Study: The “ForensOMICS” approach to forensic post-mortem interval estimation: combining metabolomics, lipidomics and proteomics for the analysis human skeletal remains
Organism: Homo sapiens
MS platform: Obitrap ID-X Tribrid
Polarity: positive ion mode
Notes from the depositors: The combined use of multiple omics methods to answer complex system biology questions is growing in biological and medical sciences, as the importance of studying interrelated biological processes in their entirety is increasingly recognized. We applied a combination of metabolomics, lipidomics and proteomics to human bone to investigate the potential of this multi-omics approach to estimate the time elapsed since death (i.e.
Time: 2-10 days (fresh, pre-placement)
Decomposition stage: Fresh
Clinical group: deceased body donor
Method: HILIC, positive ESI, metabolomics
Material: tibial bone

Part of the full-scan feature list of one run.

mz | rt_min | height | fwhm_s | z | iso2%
614.4823 | 2.35 | 6.5e4 | 11 | - | -
389.2569 | 2.35 | 6.1e4 | 18 | - | -
174.0755 | 2.35 | 6.1e4 | 4 | - | -
297.2414 | 2.35 | 5.3e4 | 18 | - | -
567.7263 | 2.36 | 8.0e4 | 5 | 3 | -
419.3150 | 2.36 | 7.6e4 | 24 | - | -
423.2747 | 2.36 | 6.6e4 | 4 | - | -
553.0517 | 2.36 | 6.4e4 | 5 | 3 | -
643.1125 | 2.37 | 1.7e5 | 5 | - | -
346.2761 | 2.37 | 8.6e4 | 14 | - | -
617.7564 | 2.37 | 8.4e4 | 4 | - | -
785.0329 | 2.37 | 7.2e4 | 2 | - | -
389.3008 | 2.37 | 7.2e4 | 4 | - | -
521.3338 | 2.37 | 7.1e4 | 4 | - | -
512.4143 | 2.37 | 6.7e4 | 19 | - | -
229.1903 | 2.37 | 6.7e4 | 4 | - | -
124.0864 | 2.37 | 6.3e4 | 18 | - | -
740.4629 | 2.37 | 6.2e4 | 10 | - | -
371.2271 | 2.37 | 5.6e4 | 3 | - | -
540.4453 | 2.37 | 5.4e4 | 3 | - | -
511.3259 | 2.37 | 5.3e4 | 18 | - | -
797.9965 | 2.37 | 5.2e4 | 4 | - | -
657.7883 | 2.38 | 1.4e5 | 6 | - | -
227.1383 | 2.38 | 1.0e5 | 4 | - | -
128.0701 | 2.38 | 7.3e4 | 6 | - | -
865.0877 | 2.38 | 4.6e4 | 3 | - | -
501.0141 | 2.38 | 4.3e4 | 3 | - | -
577.8669 | 2.38 | 4.2e4 | 9 | - | -
214.2522 | 2.39 | 2.8e5 | 6 | 1 | -
459.4876 | 2.39 | 1.9e5 | 2 | 1 | -
255.1332 | 2.39 | 9.2e4 | 5 | - | -
295.1254 | 2.39 | 7.8e4 | 3 | - | -
244.1534 | 2.39 | 7.3e4 | 3 | - | -
632.4323 | 2.39 | 7.2e4 | 3 | - | -
977.6657 | 2.39 | 7.0e4 | 7 | - | -
582.4017 | 2.39 | 6.0e4 | 3 | 3 | -
597.0774 | 2.39 | 4.4e4 | 3 | - | -
559.1374 | 2.40 | 1.1e5 | 4 | - | -
282.0737 | 2.40 | 5.1e4 | 4 | - | -
725.8336 | 2.41 | 8.8e4 | 5 | - | -
174.1483 | 2.41 | 5.0e4 | 3 | - | -
701.4799 | 2.42 | 1.4e5 | 5 | - | -
687.1391 | 2.42 | 7.4e4 | 6 | - | -
619.4728 | 2.42 | 5.2e4 | 4 | - | -
558.8869 | 2.43 | 8.2e4 | 3 | 2 | -
701.8146 | 2.43 | 5.5e4 | 6 | - | -
250.1428 | 2.43 | 4.8e4 | 3 | - | -
569.8935 | 2.44 | 1.2e5 | 4 | 2 | -
256.1898 | 2.44 | 7.6e4 | 5 | - | -
739.1715 | 2.45 | 3.1e5 | 6 | 3 | -
753.8465 | 2.45 | 2.4e5 | 4 | 3 | -
570.1440 | 2.45 | 1.6e5 | 5 | - | -
580.8999 | 2.45 | 1.3e5 | 5 | - | -
605.4574 | 2.45 | 7.2e4 | 8 | - | -
298.1387 | 2.45 | 6.1e4 | 3 | - | -
298.2002 | 2.45 | 5.5e4 | 3 | - | -
589.4339 | 2.45 | 5.2e4 | 5 | - | -
320.2940 | 2.45 | 4.3e4 | 5 | - | -
264.2313 | 2.45 | 4.1e4 | 3 | - | -
326.2315 | 2.46 | 2.7e5 | 11 | 1 | -
768.5223 | 2.46 | 2.1e5 | 4 | 3 | -
744.8377 | 2.46 | 1.5e5 | 7 | - | -
134.0595 | 2.46 | 1.4e5 | 4 | - | -
581.1506 | 2.46 | 1.0e5 | 5 | 2 | -
402.2956 | 2.46 | 1.0e5 | 5 | - | -
753.9711 | 2.46 | 8.0e4 | 10 | - | -
324.2160 | 2.46 | 5.2e4 | 3 | - | -
609.3861 | 2.46 | 4.6e4 | 6 | - | -
578.7449 | 2.46 | 4.5e4 | 3 | - | -
713.0077 | 2.46 | 4.4e4 | 16 | - | -
370.2331 | 2.46 | 4.3e4 | 3 | - | -
565.3584 | 2.46 | 4.1e4 | 11 | - | -
729.8275 | 2.47 | 2.5e5 | 4 | 3 | -
783.1975 | 2.47 | 1.0e5 | 3 | 3 | -
592.1573 | 2.47 | 8.3e4 | 6 | 2 | -
591.9066 | 2.47 | 7.4e4 | 5 | - | -
229.1539 | 2.47 | 5.8e4 | 7 | - | -
591.4417 | 2.48 | 6.7e4 | 6 | - | -
308.2210 | 2.48 | 6.5e4 | 5 | - | -
581.4017 | 2.48 | 6.1e4 | 7 | - | -
798.2075 | 2.48 | 6.0e4 | 6 | 3 | -
575.4184 | 2.48 | 5.4e4 | 6 | - | -
301.1797 | 2.48 | 5.2e4 | 6 | - | -
346.2580 | 2.49 | 3.0e5 | 4 | - | -
744.5029 | 2.49 | 2.0e5 | 3 | 1 | -
340.1958 | 2.49 | 1.7e5 | 5 | - | -
328.2471 | 2.49 | 1.4e5 | 3 | - | -
364.1858 | 2.49 | 1.3e5 | 4 | - | -
574.1429 | 2.49 | 1.3e5 | 3 | - | -
172.0962 | 2.49 | 1.0e5 | 6 | - | -
745.1724 | 2.49 | 1.0e5 | 5 | - | -
506.3916 | 2.49 | 9.9e4 | 5 | - | -
602.9130 | 2.49 | 9.8e4 | 3 | 2 | -
170.1169 | 2.49 | 9.7e4 | 5 | - | -
404.2173 | 2.49 | 9.4e4 | 2 | - | -
127.0861 | 2.49 | 8.7e4 | 19 | - | -
563.1365 | 2.49 | 8.5e4 | 4 | - | -
368.2404 | 2.49 | 8.3e4 | 3 | - | -
601.3525 | 2.49 | 8.2e4 | 3 | - | -
539.7168 | 2.49 | 8.1e4 | 5 | - | -
603.1638 | 2.49 | 8.0e4 | 5 | 2 | -
537.5338 | 2.49 | 7.8e4 | 6 | - | -
279.1580 | 2.49 | 7.5e4 | 3 | - | -
187.1257 | 2.49 | 6.8e4 | 30 | - | -
223.1168 | 2.49 | 6.6e4 | 5 | - | -
573.8918 | 2.49 | 6.0e4 | 3 | - | -
552.1296 | 2.49 | 5.6e4 | 5 | - | -
688.4327 | 2.49 | 5.0e4 | 4 | - | -
127.0497 | 2.49 | 4.4e4 | 4 | - | -
759.1782 | 2.50 | 9.5e4 | 7 | 3 | -
774.1882 | 2.50 | 7.4e4 | 5 | - | -
254.1742 | 2.50 | 5.5e4 | 5 | - | -
584.8992 | 2.50 | 4.4e4 | 3 | - | -
614.1709 | 2.51 | 5.5e4 | 6 | - | -
108.0552 | 2.51 | 4.4e4 | 5 | - | -
582.0356 | 2.52 | 5.0e4 | 12 | - | -
585.1493 | 2.52 | 4.7e4 | 5 | - | -
520.3312 | 2.53 | 2.7e5 | 17 | - | -
209.1376 | 2.53 | 2.2e5 | 7 | - | -
816.6384 | 2.53 | 1.8e5 | 14 | - | -
680.8042 | 2.53 | 1.6e5 | 2 | - | -
749.0362 | 2.53 | 1.5e5 | 5 | - | -
552.6847 | 2.53 | 1.4e5 | 4 | - | -
567.3600 | 2.53 | 1.1e5 | 6 | - | -
438.3780 | 2.53 | 1.0e5 | 16 | - | -
328.1955 | 2.53 | 1.0e5 | 3 | - | -
477.3092 | 2.53 | 9.2e4 | 9 | - | -
708.5099 | 2.53 | 8.6e4 | 4 | - | -
536.4019 | 2.53 | 8.4e4 | 10 | - | -
333.2526 | 2.53 | 8.1e4 | 5 | - | -
710.4478 | 2.53 | 7.9e4 | 4 | - | -
231.1195 | 2.53 | 7.8e4 | 4 | - | -
656.5290 | 2.53 | 7.6e4 | 23 | - | -
577.8666 | 2.53 | 7.4e4 | 8 | - | -
827.5580 | 2.53 | 7.2e4 | 3 | - | -
812.5497 | 2.53 | 7.0e4 | 3 | - | -
305.1156 | 2.53 | 6.9e4 | 3 | - | -
797.8732 | 2.53 | 6.5e4 | 6 | - | -
757.0336 | 2.53 | 6.4e4 | 4 | - | -
595.9059 | 2.53 | 6.3e4 | 3 | - | -
788.5298 | 2.53 | 6.0e4 | 3 | 3 | -
555.8529 | 2.53 | 5.9e4 | 8 | - | -
740.4619 | 2.53 | 5.7e4 | 9 | - | -
519.0411 | 2.53 | 5.5e4 | 7 | - | -
489.3130 | 2.53 | 5.5e4 | 18 | - | -
773.8540 | 2.53 | 5.4e4 | 4 | - | -
902.6253 | 2.53 | 5.2e4 | 9 | - | -
946.6526 | 2.53 | 5.2e4 | 3 | - | -
812.8833 | 2.53 | 5.1e4 | 5 | - | -
127.0578 | 2.53 | 5.1e4 | 7 | - | -
408.3676 | 2.53 | 5.1e4 | 6 | - | -
774.5219 | 2.53 | 5.0e4 | 4 | - | -
666.4209 | 2.53 | 5.0e4 | 7 | - | -
469.8615 | 2.53 | 5.0e4 | 6 | - | -
797.9971 | 2.53 | 4.9e4 | 7 | - | -
284.1694 | 2.53 | 4.9e4 | 3 | - | -
936.5660 | 2.53 | 4.4e4 | 5 | - | -
614.4818 | 2.53 | 4.3e4 | 7 | - | -
372.2225 | 2.54 | 9.2e4 | 5 | - | -
538.0095 | 2.54 | 8.3e4 | 17 | - | -
572.9319 | 2.54 | 5.3e4 | 15 | - | -
182.0917 | 2.54 | 5.0e4 | 6 | - | -
184.9849 | 2.54 | 5.0e4 | 11 | - | -
866.5960 | 2.54 | 5.0e4 | 5 | - | -
503.3109 | 2.55 | 5.8e4 | 4 | - | -
668.4805 | 2.55 | 2.2e5 | 5 | - | -
948.7166 | 2.55 | 2.0e5 | 11 | 1 | -
879.6097 | 2.55 | 2.0e5 | 5 | - | -
513.8874 | 2.55 | 2.0e5 | 7 | 2 | -
728.5864 | 2.55 | 1.6e5 | 12 | 1 | -
243.1196 | 2.55 | 1.6e5 | 2 | - | -
238.1641 | 2.55 | 1.6e5 | 3 | - | -
721.5050 | 2.55 | 1.5e5 | 6 | 1 | -
876.6588 | 2.55 | 1.4e5 | 10 | 1 | -
640.5345 | 2.55 | 1.4e5 | 5 | - | -
550.4175 | 2.55 | 1.3e5 | 29 | 2 | -
832.6330 | 2.55 | 1.3e5 | 14 | 1 | -
682.9971 | 2.55 | 1.2e5 | 12 | - | -
528.4047 | 2.55 | 1.1e5 | 5 | - | -
416.2486 | 2.55 | 1.1e5 | 3 | - | -
596.5081 | 2.55 | 1.1e5 | 14 | - | -
700.5553 | 2.55 | 1.1e5 | 4 | - | -
638.9712 | 2.55 | 9.7e4 | 17 | - | -
468.3886 | 2.55 | 9.7e4 | 5 | - | -
815.0749 | 2.55 | 9.5e4 | 4 | - | -
596.3756 | 2.55 | 8.8e4 | 11 | - | -
460.2746 | 2.55 | 8.2e4 | 5 | - | -
668.9814 | 2.55 | 7.0e4 | 2 | - | -
556.4407 | 2.55 | 6.4e4 | 5 | - | -
804.4875 | 2.55 | 5.8e4 | 5 | - | -
690.9953 | 2.55 | 5.6e4 | 5 | - | -
820.0110 | 2.55 | 5.6e4 | 9 | - | -
540.4455 | 2.55 | 5.5e4 | 9 | - | -
377.3260 | 2.55 | 4.7e4 | 14 | - | -
664.4552 | 2.55 | 4.7e4 | 13 | - | -
892.5391 | 2.55 | 4.5e4 | 5 | - | -
792.5608 | 2.56 | 2.4e5 | 5 | - | -
992.7427 | 2.56 | 1.8e5 | 11 | - | -
771.0494 | 2.56 | 1.5e5 | 5 | - | -
684.5602 | 2.56 | 1.2e5 | 14 | 1 | -
744.5810 | 2.56 | 9.8e4 | 14 | - | -
508.4559 | 2.56 | 9.3e4 | 13 | - | -
964.7111 | 2.56 | 9.0e4 | 16 | 1 | -
616.9583 | 2.56 | 8.3e4 | 5 | - | -
524.4508 | 2.56 | 6.6e4 | 9 | - | -
547.3370 | 2.56 | 5.9e4 | 3 | - | -
464.4298 | 2.56 | 4.6e4 | 10 | - | -
326.3771 | 2.57 | 3.1e5 | 6 | - | -
304.2989 | 2.57 | 2.2e5 | 9 | 1 | -
734.5193 | 2.57 | 1.6e5 | 11 | - | -
338.1930 | 2.57 | 1.5e5 | 3 | - | -
316.2109 | 2.57 | 1.4e5 | 3 | - | -
374.2648 | 2.57 | 1.3e5 | 2 | - | -
920.6854 | 2.57 | 1.2e5 | 11 | - | -
905.6936 | 2.57 | 1.2e5 | 10 | - | -
394.3519 | 2.57 | 9.9e4 | 13 | - | -
203.9710 | 2.57 | 8.1e4 | 3 | - | -
525.3236 | 2.57 | 7.9e4 | 3 | - | -
594.9455 | 2.57 | 7.3e4 | 7 | - | -
424.3627 | 2.57 | 7.0e4 | 12 | - | -
611.0520 | 2.57 | 5.6e4 | 10 | - | -
244.9974 | 2.57 | 5.5e4 | 2 | - | -
457.3013 | 2.57 | 5.2e4 | 2 | - | -
578.7456 | 2.57 | 5.2e4 | 5 | - | -
837.0877 | 2.57 | 4.4e4 | 8 | - | -
215.1746 | 2.57 | 4.3e4 | 2 | - | -
516.0069 | 2.58 | 1.6e5 | 3 | - | -
253.1638 | 2.58 | 1.3e5 | 3 | - | -
356.1810 | 2.58 | 1.2e5 | 3 | - | -
612.5024 | 2.58 | 5.9e4 | 25 | - | -
240.1587 | 2.59 | 2.1e5 | 3 | - | -
228.1588 | 2.59 | 1.3e5 | 4 | - | -
443.2859 | 2.59 | 8.0e4 | 3 | - | -
340.2096 | 2.59 | 6.1e4 | 2 | - | -
318.2267 | 2.60 | 2.4e5 | 3 | - | -
300.2162 | 2.60 | 2.2e5 | 3 | - | -
308.2211 | 2.60 | 2.0e5 | 6 | - | -
284.1596 | 2.60 | 1.9e5 | 6 | - | -
501.0143 | 2.60 | 1.8e5 | 3 | - | -
231.0969 | 2.60 | 1.7e5 | 3 | - | -
346.2582 | 2.60 | 1.6e5 | 4 | - | -
271.1645 | 2.60 | 1.6e5 | 3 | - | -
328.2474 | 2.60 | 1.5e5 | 3 | - | -
116.0702 | 2.60 | 1.4e5 | 3 | - | -
393.2247 | 2.60 | 1.3e5 | 5 | - | -
359.2213 | 2.60 | 1.2e5 | 2 | - | -
360.2374 | 2.60 | 1.2e5 | 3 | - | -
309.2052 | 2.60 | 1.2e5 | 5 | - | -
191.0909 | 2.60 | 1.1e5 | 2 | - | -
443.2493 | 2.60 | 9.7e4 | 2 | - | -
311.2207 | 2.60 | 8.7e4 | 3 | - | -
342.1656 | 2.60 | 8.3e4 | 2 | - | -
279.2310 | 2.60 | 6.1e4 | 10 | - | -
186.1119 | 2.61 | 3.0e5 | 4 | - | -
335.2208 | 2.61 | 2.8e5 | 4 | - | -
269.1488 | 2.61 | 2.8e5 | 3 | - | -
351.2160 | 2.61 | 2.7e5 | 4 | 1 | -
342.2270 | 2.61 | 2.7e5 | 3 | - | -
317.2103 | 2.61 | 2.6e5 | 3 | - | -
514.0092 | 2.61 | 2.5e5 | 3 | - | -
227.1384 | 2.61 | 2.4e5 | 4 | - | -
182.0807 | 2.61 | 2.4e5 | 3 | - | -
333.2053 | 2.61 | 2.3e5 | 4 | - | -
330.2016 | 2.61 | 2.2e5 | 2 | - | -
385.2075 | 2.61 | 1.8e5 | 4 | - | -
293.1600 | 2.61 | 1.7e5 | 4 | - | -
257.1489 | 2.61 | 1.7e5 | 2 | - | -
362.2531 | 2.61 | 1.6e5 | 5 | - | -
450.3207 | 2.61 | 1.5e5 | 3 | - | -
356.2175 | 2.61 | 1.5e5 | 4 | - | -
390.2847 | 2.61 | 1.5e5 | 3 | - | -
353.2315 | 2.61 | 1.2e5 | 4 | - | -
271.1282 | 2.61 | 1.2e5 | 5 | - | -
324.2162 | 2.61 | 1.1e5 | 4 | - | -
350.2684 | 2.61 | 1.1e5 | 3 | - | -
293.2103 | 2.61 | 1.1e5 | 4 | - | -
429.2700 | 2.61 | 9.6e4 | 2 | - | -
299.2011 | 2.61 | 9.6e4 | 5 | - | -
441.2700 | 2.61 | 9.3e4 | 4 | - | -
172.0963 | 2.61 | 9.1e4 | 2 | - | -
229.1541 | 2.61 | 8.2e4 | 4 | - | -
132.1015 | 2.61 | 7.8e4 | 4 | - | -
383.2284 | 2.61 | 7.6e4 | 5 | - | -
245.1490 | 2.61 | 7.5e4 | 2 | - | -
367.2102 | 2.61 | 7.5e4 | 7 | - | -
349.2005 | 2.61 | 5.3e4 | 3 | - | -
146.9799 | 2.62 | 3.0e5 | 5 | - | -
211.1436 | 2.62 | 2.7e5 | 2 | - | -
128.0702 | 2.62 | 2.5e5 | 4 | - | -
256.1649 | 2.62 | 2.4e5 | 2 | - | -
199.1071 | 2.62 | 1.9e5 | 4 | - | -
312.1910 | 2.62 | 1.8e5 | 4 | - | -
366.1632 | 2.62 | 1.8e5 | 6 | - | -
267.0945 | 2.62 | 1.6e5 | 4 | - | -
355.1970 | 2.62 | 1.4e5 | 3 | - | -
268.1284 | 2.62 | 1.4e5 | 2 | - | -
315.2021 | 2.62 | 1.4e5 | 4 | - | -
244.1285 | 2.62 | 1.3e5 | 2 | - | -
402.2335 | 2.62 | 1.3e5 | 2 | - | -
378.1653 | 2.62 | 1.3e5 | 4 | - | -
474.2900 | 2.62 | 1.2e5 | 4 | - | -
152.0701 | 2.62 | 1.2e5 | 5 | - | -
500.3069 | 2.62 | 1.2e5 | 2 | - | -
404.2638 | 2.62 | 1.2e5 | 4 | - | -
197.0916 | 2.62 | 1.1e5 | 2 | - | -
270.1440 | 2.62 | 1.1e5 | 6 | - | -
121.9658 | 2.62 | 1.0e5 | 3 | - | -
386.2382 | 2.62 | 1.0e5 | 7 | - | -
260.1234 | 2.62 | 1.0e5 | 3 | - | -
312.1544 | 2.62 | 9.5e4 | 6 | - | -
518.3158 | 2.62 | 9.4e4 | 6 | - | -
186.2210 | 2.62 | 9.0e4 | 5 | - | -
103.9552 | 2.62 | 7.3e4 | 6 | - | -
364.1854 | 2.62 | 6.6e4 | 5 | - | -
496.4198 | 2.62 | 5.7e4 | 29 | - | -
243.1332 | 2.63 | 3.0e5 | 4 | - | -
272.2577 | 2.63 | 1.9e5 | 3 | - | -
372.2590 | 2.63 | 1.8e5 | 4 | - | -
177.1017 | 2.63 | 1.6e5 | 3 | - | -
213.1228 | 2.63 | 1.4e5 | 6 | - | -
409.1836 | 2.63 | 1.4e5 | 2 | - | -
241.1176 | 2.63 | 1.2e5 | 4 | - | -
409.2192 | 2.63 | 1.2e5 | 4 | - | -
321.1301 | 2.63 | 1.0e5 | 2 | - | -
266.1104 | 2.63 | 1.0e5 | 2 | - | -
341.1813 | 2.63 | 9.7e4 | 4 | - | -
446.2585 | 2.63 | 9.0e4 | 4 | - | -
140.1430 | 2.63 | 8.0e4 | 3 | - | -
278.1473 | 2.63 | 7.8e4 | 2 | - | -
282.1441 | 2.63 | 6.8e4 | 3 | - | -
443.2322 | 2.63 | 5.7e4 | 3 | - | -
553.1177 | 2.64 | 3.1e5 | 3 | - | -
173.4589 | 2.64 | 2.6e5 | 5 | - | -
525.2868 | 2.64 | 2.4e5 | 3 | 1 | -
453.2090 | 2.64 | 2.3e5 | 3 | - | -
296.1031 | 2.64 | 2.1e5 | 3 | - | -
624.4537 | 2.64 | 1.9e5 | 4 | - | -
494.1116 | 2.64 | 1.8e5 | 3 | - | -
430.2639 | 2.64 | 1.6e5 | 5 | - | -
497.2352 | 2.64 | 1.5e5 | 2 | - | -
174.1120 | 2.64 | 1.5e5 | 2 | - | -
333.2526 | 2.64 | 1.5e5 | 2 | - | -
277.1040 | 2.64 | 1.5e5 | 3 | - | -
459.2794 | 2.64 | 1.5e5 | 3 | - | -
365.1571 | 2.64 | 1.4e5 | 3 | - | -
606.3677 | 2.64 | 1.4e5 | 5 | - | -
401.2388 | 2.64 | 1.4e5 | 4 | - | -
317.2579 | 2.64 | 1.3e5 | 3 | - | -
554.0573 | 2.64 | 1.2e5 | 3 | 3 | -
141.0654 | 2.64 | 9.2e4 | 4 | - | -
541.2617 | 2.64 | 9.1e4 | 4 | - | -
341.3521 | 2.64 | 8.6e4 | 2 | - | -
570.4562 | 2.64 | 8.4e4 | 13 | - | -
254.1128 | 2.64 | 8.4e4 | 3 | - | -
137.0705 | 2.64 | 5.5e4 | 8 | - | -
172.2055 | 2.64 | 4.9e4 | 6 | - | -
752.1875 | 2.65 | 3.0e5 | 2 | - | -
754.1855 | 2.65 | 2.6e5 | 2 | - | -
173.4611 | 2.65 | 2.0e5 | 4 | - | -
308.1208 | 2.65 | 1.9e5 | 5 | - | -
329.3152 | 2.65 | 1.7e5 | 2 | - | -
233.0780 | 2.65 | 1.6e5 | 4 | - | -
569.3128 | 2.65 | 1.6e5 | 4 | - | -
482.4042 | 2.65 | 1.2e5 | 13 | - | -
252.1311 | 2.65 | 1.2e5 | 3 | - | -
416.2846 | 2.65 | 1.2e5 | 2 | - | -
318.2992 | 2.65 | 1.2e5 | 2 | - | -
993.7459 | 2.65 | 1.1e5 | 12 | - | -
496.1095 | 2.65 | 1.0e5 | 2 | - | -
562.3415 | 2.65 | 1.0e5 | 5 | - | -
107.0699 | 2.65 | 9.5e4 | 3 | - | -
817.6423 | 2.65 | 8.1e4 | 12 | - | -
382.2202 | 2.65 | 7.6e4 | 6 | - | -
400.2543 | 2.65 | 6.3e4 | 4 | - | -
370.7352 | 2.66 | 2.1e5 | 3 | - | -
904.6902 | 2.66 | 2.0e5 | 13 | - | -
491.3729 | 2.66 | 2.0e5 | 3 | - | -
772.6112 | 2.66 | 1.9e5 | 3 | 1 | -
860.6640 | 2.66 | 1.9e5 | 11 | - | -
548.7261 | 2.66 | 1.8e5 | 6 | - | -
157.1694 | 2.66 | 1.8e5 | 3 | - | -
146.0595 | 2.66 | 1.7e5 | 3 | - | -
414.7611 | 2.66 | 1.6e5 | 5 | - | -
598.1391 | 2.66 | 1.6e5 | 2 | - | -
282.2056 | 2.66 | 1.4e5 | 5 | - | -
393.2497 | 2.66 | 1.4e5 | 3 | - | -
567.6941 | 2.66 | 1.3e5 | 3 | - | -
115.0862 | 2.66 | 1.3e5 | 3 | - | -
256.1284 | 2.66 | 1.2e5 | 5 | - | -
298.1754 | 2.66 | 1.2e5 | 4 | - | -
288.2889 | 2.66 | 1.2e5 | 2 | - | -
309.1799 | 2.66 | 1.1e5 | 5 | - | -
788.6070 | 2.66 | 1.1e5 | 11 | - | -
517.1872 | 2.66 | 1.1e5 | 3 | - | -
552.4819 | 2.66 | 1.1e5 | 10 | - | -
534.1768 | 2.66 | 1.0e5 | 3 | - | -
793.0615 | 2.66 | 9.9e4 | 3 | - | -
108.0552 | 2.66 | 9.2e4 | 2 | - | -
613.3387 | 2.66 | 9.1e4 | 3 | - | -
612.5026 | 2.66 | 9.1e4 | 3 | - | -
